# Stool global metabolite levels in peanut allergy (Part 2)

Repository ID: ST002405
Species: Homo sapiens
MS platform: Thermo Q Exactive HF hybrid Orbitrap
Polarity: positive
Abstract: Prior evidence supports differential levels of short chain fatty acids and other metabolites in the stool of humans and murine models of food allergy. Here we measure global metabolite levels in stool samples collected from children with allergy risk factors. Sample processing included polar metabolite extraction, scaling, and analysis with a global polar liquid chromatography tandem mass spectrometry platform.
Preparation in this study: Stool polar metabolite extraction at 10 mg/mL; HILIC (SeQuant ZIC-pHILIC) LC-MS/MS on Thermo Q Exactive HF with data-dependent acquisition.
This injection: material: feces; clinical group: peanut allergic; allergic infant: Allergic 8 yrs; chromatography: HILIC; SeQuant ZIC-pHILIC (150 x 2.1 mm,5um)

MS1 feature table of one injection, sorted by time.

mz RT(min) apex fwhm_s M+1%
221.1136 8.86 1.7e5 16 -
238.0933 8.86 1.7e5 13 -
171.1498 8.86 1.6e5 22 -
252.0857 8.86 1.6e5 15 -
89.1082 8.86 1.5e5 7 -
248.6122 8.86 1.5e5 12 -
171.0771 8.86 1.4e5 17 -
217.0694 8.86 1.3e5 10 -
231.0986 8.86 1.3e5 23 -
252.0878 8.86 1.3e5 16 -
266.1124 8.86 1.3e5 16 -
172.0973 8.86 1.2e5 18 -
298.1271 8.86 1.2e5 9 -
349.1740 8.89 4.6e5 22 30
152.0572 8.89 4.0e5 14 -
221.1285 8.89 3.8e5 17 -
246.1345 8.89 3.2e5 7 -
139.0183 8.89 2.4e5 17 -
286.1409 8.89 2.4e5 17 -
225.0860 8.89 2.4e5 18 -
226.0719 8.89 1.8e5 18 -
214.0911 8.89 1.7e5 27 -
84.0449 8.89 1.3e5 36 -
260.1144 8.89 1.3e5 59 -
143.0819 8.91 5.4e5 15 -
225.0877 8.91 4.3e5 12 -
286.1384 8.91 3.0e5 12 -
258.0963 8.91 2.7e5 21 -
313.1773 8.91 2.6e5 23 21
231.1051 8.91 2.4e5 22 -
276.1543 8.91 2.4e5 18 -
381.1748 8.91 2.2e5 18 -
381.1787 8.91 2.1e5 17 -
265.6114 8.91 2.1e5 18 -
515.2379 8.91 1.8e5 18 -
226.0703 8.91 1.8e5 17 -
245.0839 8.91 1.6e5 39 -
304.1376 8.91 1.6e5 28 -
192.0873 8.91 1.6e5 9 -
218.1140 8.91 1.5e5 12 -
406.2459 8.91 1.4e5 17 -
214.1186 8.91 1.4e5 27 -
205.5915 8.91 1.4e5 8 -
287.1250 8.91 1.3e5 19 -
269.1131 8.91 1.3e5 31 -
202.1190 8.91 1.3e5 16 -
297.1542 8.91 1.2e5 17 -
88.0764 8.91 1.2e5 10 -
231.0970 8.91 1.2e5 26 -
262.1664 8.91 1.2e5 21 -
278.1226 8.91 1.2e5 28 -
147.0769 8.94 6.4e5 14 -
126.0555 8.94 5.4e5 29 -
271.1298 8.94 3.0e5 20 -
501.2259 8.94 2.8e5 19 38
224.1130 8.94 2.4e5 17 -
86.0607 8.94 2.3e5 15 -
206.0451 8.94 2.2e5 29 -
313.1740 8.94 2.1e5 27 -
304.1404 8.94 2.1e5 18 -
161.1004 8.94 1.7e5 13 -
251.1462 8.94 1.7e5 19 -
232.1555 8.94 1.6e5 18 -
213.1238 8.94 1.6e5 9 -
415.1834 8.94 1.4e5 9 -
84.0452 8.94 1.4e5 17 -
242.1031 8.96 5.2e5 25 -
239.1034 8.96 4.0e5 23 23
252.1176 8.96 3.3e5 13 -
267.1349 8.96 3.0e5 22 -
184.0718 8.96 2.6e5 14 -
271.1275 8.96 2.6e5 26 -
227.1017 8.96 2.6e5 27 -
216.0875 8.96 2.5e5 14 -
144.0661 8.96 2.5e5 13 -
217.1191 8.96 1.8e5 11 -
245.1597 8.96 1.7e5 14 -
323.6589 8.96 1.7e5 14 -
221.1139 8.96 1.4e5 23 -
270.0985 8.96 1.2e5 43 -
241.1284 8.96 1.2e5 21 -
219.1128 8.96 1.2e5 12 -
226.1185 8.96 1.2e5 11 -
239.1017 8.98 3.8e5 17 -
267.1327 8.98 2.7e5 23 -
215.1036 8.98 2.2e5 19 -
245.1620 8.98 1.8e5 17 -
515.2423 8.98 1.6e5 15 -
287.1590 8.98 1.5e5 22 -
297.1571 8.98 1.3e5 12 -
465.1726 8.98 1.2e5 34 -
153.0412 8.98 1.2e5 8 -
114.0919 9.01 6.3e5 63 -
144.9827 9.01 2.7e5 32 -
238.1084 9.01 2.3e5 12 -
401.1686 9.01 2.0e5 15 -
465.1668 9.01 1.5e5 24 -
232.1536 9.01 1.4e5 24 -
215.1395 9.01 1.3e5 36 -
206.1031 9.04 6.2e5 8 -
